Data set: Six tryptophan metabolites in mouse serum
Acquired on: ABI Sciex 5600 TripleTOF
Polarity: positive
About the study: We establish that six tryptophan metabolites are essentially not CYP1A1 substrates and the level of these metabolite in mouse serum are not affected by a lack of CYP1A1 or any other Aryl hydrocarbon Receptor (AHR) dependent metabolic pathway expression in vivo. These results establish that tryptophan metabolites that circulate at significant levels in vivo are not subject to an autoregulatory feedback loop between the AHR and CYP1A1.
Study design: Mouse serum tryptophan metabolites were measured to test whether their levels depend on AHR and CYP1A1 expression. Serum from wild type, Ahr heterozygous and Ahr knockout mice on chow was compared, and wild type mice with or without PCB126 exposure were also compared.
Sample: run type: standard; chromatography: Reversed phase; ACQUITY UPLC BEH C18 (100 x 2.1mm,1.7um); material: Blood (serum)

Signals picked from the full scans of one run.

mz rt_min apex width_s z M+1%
808.0389 17.01 1.4e3 16 - -
421.2613 17.01 1.4e3 49 - -
758.1711 17.05 2.5e3 18 - -
792.7044 17.05 2.3e3 54 - -
790.5669 17.05 2.1e3 23 - -
743.5799 17.05 1.7e3 18 - -
577.5232 17.05 1.3e3 39 - -
816.8260 17.05 1.3e3 34 - -
811.6630 17.10 2.2e4 23 - -
810.6737 17.10 3.6e3 21 - -
256.2627 17.10 2.9e3 10 - -
802.0510 17.10 2.8e3 21 - -
838.5532 17.10 2.6e3 21 2 86
828.0697 17.10 1.8e3 13 - -
823.6318 17.10 1.5e3 23 - -
793.0505 17.10 1.4e3 13 - -
871.8765 17.10 1.3e3 23 - -
768.5857 17.14 2.2e4 142 1 49
735.5720 17.14 1.4e4 186 - -
825.5524 17.14 2.3e3 23 - -
742.5357 17.14 2.3e3 8 - -
759.6302 17.14 1.7e3 18 - -
799.5418 17.14 1.3e3 13 - -
784.0987 17.18 3.8e3 28 - -
746.5638 17.18 2.3e3 28 - -
420.7567 17.18 1.7e3 39 - -
809.6472 17.18 1.4e3 44 - -
406.3411 17.18 1.4e3 26 - -
830.0648 17.18 1.2e3 26 - -
721.5916 17.22 2.4e3 10 - -
824.5499 17.22 1.6e3 21 - -
807.0688 17.22 1.5e3 16 - -
813.6747 17.27 2.9e3 62 - -
816.5781 17.27 2.2e3 23 - -
737.5752 17.27 2.2e3 23 - -
803.0534 17.27 1.7e3 18 - -
734.5682 17.31 3.0e4 181 - -
788.5427 17.31 2.6e3 16 1 60
821.6249 17.31 2.5e3 26 - -
800.5761 17.31 2.0e3 23 - -
858.5956 17.35 1.8e3 47 - -
341.1780 17.35 1.4e3 47 - -
798.0903 17.35 1.4e3 21 - -
761.5881 17.40 7.0e5 13 1 9
425.2783 17.40 1.8e3 80 - -
764.6060 17.40 1.5e3 16 - -
817.0647 17.40 1.4e3 16 - -
771.5753 17.44 2.2e3 8 - -
808.0784 17.44 1.9e3 31 - -
851.5564 17.44 1.9e3 21 - -
860.6165 17.44 1.9e3 49 1 57
839.5606 17.44 1.7e3 23 - -
789.0424 17.44 1.5e3 13 2 103
823.5974 17.44 1.5e3 26 - -
920.2113 17.44 1.4e3 39 - -
756.5486 17.48 2.5e3 18 - -
420.7611 17.48 1.8e3 26 - -
840.5731 17.48 1.7e3 16 - -
747.5735 17.48 1.3e3 21 - -
871.8750 17.48 1.3e3 21 - -
834.6588 17.48 1.2e3 18 - -
842.4043 17.53 3.9e3 114 - -
750.5401 17.53 1.9e3 36 - -
828.5570 17.53 1.9e3 62 1 57
868.7066 17.53 1.8e3 21 - -
805.5610 17.53 1.4e3 18 - -
810.6872 17.53 1.3e3 18 - -
804.5595 17.53 1.3e3 18 - -
792.5786 17.57 3.1e3 13 - -
842.9707 17.57 1.6e3 21 - -
850.5506 17.57 1.4e3 49 - -
801.0455 17.57 1.3e3 23 - -
435.2649 17.57 1.3e3 26 - -
736.5749 17.61 4.7e3 140 - -
720.5893 17.61 3.4e3 140 - -
813.5524 17.61 2.6e3 13 - -
810.0236 17.61 2.5e3 23 - -
757.5576 17.61 2.2e3 21 - -
786.4877 17.61 2.2e3 13 - -
809.0129 17.61 1.8e3 18 - -
800.5976 17.61 1.8e3 28 - -
827.5972 17.61 1.4e3 41 - -
764.5944 17.66 2.3e3 44 - -
775.6008 17.66 1.9e3 23 - -
833.0917 17.66 1.6e3 13 - -
397.3330 17.66 1.6e3 70 - -
826.0547 17.66 1.3e3 26 - -
777.5616 17.70 2.3e3 31 - -
759.1702 17.70 1.4e3 36 - -
876.5783 17.70 1.3e3 21 - -
760.5847 17.74 4.4e5 218 - -
808.0318 17.74 3.4e3 34 1 44
744.5494 17.74 2.8e3 36 1 55
827.5625 17.74 2.4e3 62 2 50
779.5760 17.74 2.3e3 65 - -
750.5453 17.74 1.7e3 28 - -
844.5208 17.74 1.7e3 26 - -
897.1021 17.74 1.4e3 26 - -
782.0799 17.74 1.4e3 36 - -
783.5701 17.79 1.1e4 251 - -
786.6850 17.79 2.8e3 26 - -
840.5689 17.79 2.7e3 36 1 34
825.5584 17.79 2.1e3 34 - -
775.5453 17.79 1.8e3 18 - -
818.0678 17.79 1.8e3 10 - -
412.2697 17.79 1.4e3 13 - -
400.2738 17.79 1.3e3 49 2 80
812.6669 17.83 7.4e3 212 - -
770.5965 17.83 4.9e3 96 - -
771.5710 17.83 1.4e3 18 - -
421.2649 17.83 1.4e3 18 - -
818.5966 17.87 8.8e3 197 - -
792.5607 17.87 3.6e3 21 - -
759.5768 17.87 2.4e3 21 - -
791.6062 17.87 1.6e3 34 - -
363.1684 17.87 1.6e3 54 - -
507.3684 17.87 1.4e3 18 - -
876.5881 17.87 1.4e3 28 - -
763.5933 17.92 1.1e4 184 - -
820.0771 17.92 1.8e3 41 - -
816.0589 17.92 1.7e3 65 - -
808.6460 17.92 1.4e3 10 - -
814.0544 17.96 2.9e3 96 - -
810.0907 17.96 2.7e3 10 - -
756.5530 17.96 2.3e3 44 - -
867.6423 17.96 2.3e3 21 - -
821.0795 17.96 2.2e3 16 - -
718.5803 17.96 1.9e3 18 - -
820.8699 17.96 1.7e3 54 - -
818.0779 17.96 1.5e3 18 - -
761.6687 17.96 1.2e3 44 - -
874.5815 17.96 1.2e3 85 - -
795.6072 18.00 7.0e3 117 - -
788.5455 18.00 3.2e3 13 - -
808.0652 18.00 2.9e3 41 - -
821.0893 18.00 2.0e3 16 - -
833.0734 18.00 1.2e3 18 - -
820.5873 18.04 1.2e4 109 1 49
420.7592 18.04 2.4e3 34 - -
742.5361 18.04 2.2e3 73 - -
790.5425 18.04 1.7e3 10 - -
830.5714 18.04 1.7e3 49 - -
908.5087 18.04 1.3e3 21 - -
796.5859 18.09 1.0e4 150 - -
838.6241 18.09 3.1e3 54 - -
771.6003 18.09 1.9e3 28 - -
817.5887 18.09 1.6e3 16 - -
425.2787 18.09 1.4e3 23 - -
397.8359 18.09 1.2e3 13 2 45
810.6003 18.13 5.0e5 363 - -
794.6044 18.13 9.5e3 158 - -
814.6147 18.13 4.4e3 153 - -
785.6506 18.13 3.8e3 26 - -
759.5689 18.13 2.3e3 21 - -
800.5749 18.13 2.0e3 8 1 68
862.5162 18.13 1.4e3 8 - -
363.1817 18.13 1.3e3 28 - -
867.6618 18.13 1.3e3 28 - -
854.6181 18.13 1.2e3 28 - -
809.6627 18.13 1.2e3 21 - -
818.8544 18.17 3.6e3 70 - -
792.5566 18.17 3.2e3 75 - -
862.6249 18.17 1.8e3 18 - -
817.0611 18.17 1.6e3 23 - -
397.3291 18.17 1.5e3 10 - -
795.7412 18.22 3.9e3 39 1 41
822.5954 18.22 3.1e3 65 - -
743.5806 18.22 2.0e3 31 - -
808.0072 18.22 1.8e3 34 - -
800.6020 18.22 1.7e3 16 - -
839.0614 18.22 1.7e3 16 - -
737.5849 18.22 1.6e3 18 - -
876.5948 18.26 1.4e3 13 - -
860.6018 18.26 1.3e3 13 - -
827.0579 18.30 2.9e3 31 - -
748.5994 18.30 2.2e3 21 - -
846.5988 18.30 1.8e3 13 - -
850.5872 18.30 1.7e3 21 - -
804.5677 18.30 1.7e3 13 - -
831.5587 18.30 1.4e3 16 - -
859.6006 18.30 1.2e3 23 - -
817.5595 18.35 2.3e3 23 - -
766.5368 18.35 1.9e3 31 - -
809.1018 18.35 1.8e3 13 - -
851.5602 18.35 1.5e3 23 - -
758.1667 18.39 2.7e3 47 - -
816.5845 18.39 2.1e3 16 - -
822.0892 18.39 1.9e3 23 - -
748.5800 18.39 1.6e3 34 - -
815.0561 18.43 3.1e3 13 - -
774.6029 18.43 2.4e3 31 - -
850.5541 18.43 1.3e3 16 - -
810.0963 18.48 4.1e3 26 - -
768.5525 18.48 3.8e3 28 1 61
797.0837 18.48 2.4e3 54 - -
775.6069 18.48 2.0e3 18 - -
888.5186 18.48 1.6e3 16 - -
819.5999 18.52 5.4e3 194 - -
422.2645 18.52 2.4e3 83 - -
787.6826 18.52 1.5e3 26 - -
406.3369 18.52 1.3e3 16 - -
785.6635 18.56 5.3e3 13 1 71
759.5814 18.56 3.3e3 18 - -
809.0845 18.56 2.4e3 62 - -
867.6491 18.56 2.0e3 23 - -
909.5076 18.56 1.6e3 52 - -
501.3753 18.56 1.5e3 21 - -
799.5991 18.61 4.0e3 21 - -
774.5971 18.61 2.9e3 65 - -
457.3474 18.61 2.5e3 21 - -
434.7614 18.61 1.9e3 41 - -
813.6856 18.61 1.4e3 21 - -
821.0818 18.65 2.6e3 44 - -
785.1079 18.65 1.7e3 16 - -
785.0886 18.69 3.0e3 54 - -
814.5642 18.69 2.8e3 18 - -
888.5306 18.69 2.4e3 16 - -
747.5675 18.69 2.1e3 18 - -
802.5478 18.69 2.0e3 26 2 80
777.5597 18.69 1.7e3 21 - -
423.2661 18.69 1.7e3 28 - -
724.5253 18.69 1.3e3 16 - -
807.5746 18.74 3.6e3 49 - -
809.6504 18.74 2.6e3 18 - -
748.5727 18.74 1.7e3 18 - -
764.5973 18.78 2.4e3 16 - -
833.0858 18.78 2.3e3 16 - -
434.2637 18.78 2.1e3 111 - -
776.5598 18.78 1.9e3 31 - -
838.5570 18.78 1.8e3 85 - -
805.0667 18.78 1.6e3 16 1 54
870.8219 18.82 3.7e3 31 - -
833.6477 18.82 1.7e3 34 - -
826.6024 18.82 1.5e3 31 - -
876.5807 18.82 1.5e3 18 - -
828.0488 18.82 1.5e3 21 - -
816.5626 18.82 1.5e3 31 - -
826.0550 18.82 1.4e3 16 - -
811.6037 18.86 6.6e5 18 - -
746.5968 18.86 6.9e3 23 - -
894.9935 18.86 5.5e3 39 - -
744.5717 18.86 5.3e3 18 - -
784.0897 18.86 3.7e3 31 - -
819.8647 18.86 3.0e3 70 - -
896.0460 18.86 2.8e3 36 - -
413.2789 18.86 2.5e3 31 2 55
817.5773 18.86 2.4e3 41 - -
920.2093 18.86 2.3e3 18 - -
759.6326 18.86 2.2e3 44 - -
791.6181 18.86 1.7e3 36 - -
839.5544 18.86 1.7e3 26 1 56
750.5468 18.86 1.4e3 18 - -
810.0827 18.91 3.7e3 16 - -
895.0000 18.91 3.3e3 34 - -
820.6177 18.91 2.0e3 23 1 65
805.5699 18.91 2.0e3 34 2 93
399.7697 18.91 2.0e3 31 - -
737.5773 18.91 1.7e3 41 - -
792.7019 18.91 1.6e3 34 - -
726.5456 18.91 1.5e3 16 - -
830.0771 18.91 1.4e3 26 - -
811.6643 18.95 8.7e3 34 - -
786.6831 18.95 5.5e3 16 - -
792.5484 18.95 2.4e3 23 - -
839.0645 18.95 2.1e3 31 - -
816.0602 18.95 1.5e3 23 - -
813.5478 18.95 1.4e3 18 2 89
791.5671 18.95 1.4e3 13 - -
436.7753 18.95 1.3e3 28 - -
809.0186 18.95 1.2e3 21 - -
744.5906 18.99 3.7e3 13 - -
424.7770 18.99 3.3e3 36 2 65
748.5742 18.99 1.5e3 21 - -
795.5703 18.99 1.5e3 41 2 122
841.5738 18.99 1.4e3 10 - -
857.5834 19.04 4.4e3 21 1 54
784.1262 19.04 2.8e3 18 - -
830.5673 19.04 2.7e3 13 - -
818.0844 19.04 2.3e3 10 - -
842.5711 19.04 2.3e3 39 - -
814.5623 19.04 1.7e3 21 - -
420.2633 19.04 1.4e3 16 - -
817.5687 19.04 1.3e3 10 - -
412.7773 19.08 5.2e3 34 - -
794.7317 19.08 5.0e3 13 - -
746.5697 19.08 4.6e3 28 - -
784.0709 19.08 2.2e3 13 1 43
826.5579 19.08 1.7e3 13 - -
397.3278 19.08 1.3e3 13 - -
840.5753 19.08 1.3e3 34 - -
744.5536 19.12 2.0e3 21 - -
809.0775 19.12 1.7e3 23 - -
858.5998 19.12 1.3e3 21 - -
768.5608 19.17 5.7e3 16 - -
773.6024 19.17 1.8e3 10 - -
771.6042 19.17 1.5e3 10 - -
908.5129 19.21 2.5e3 18 - -
932.5060 19.21 1.8e3 18 1 88
241.8835 19.56 1.8e3 31 1 20
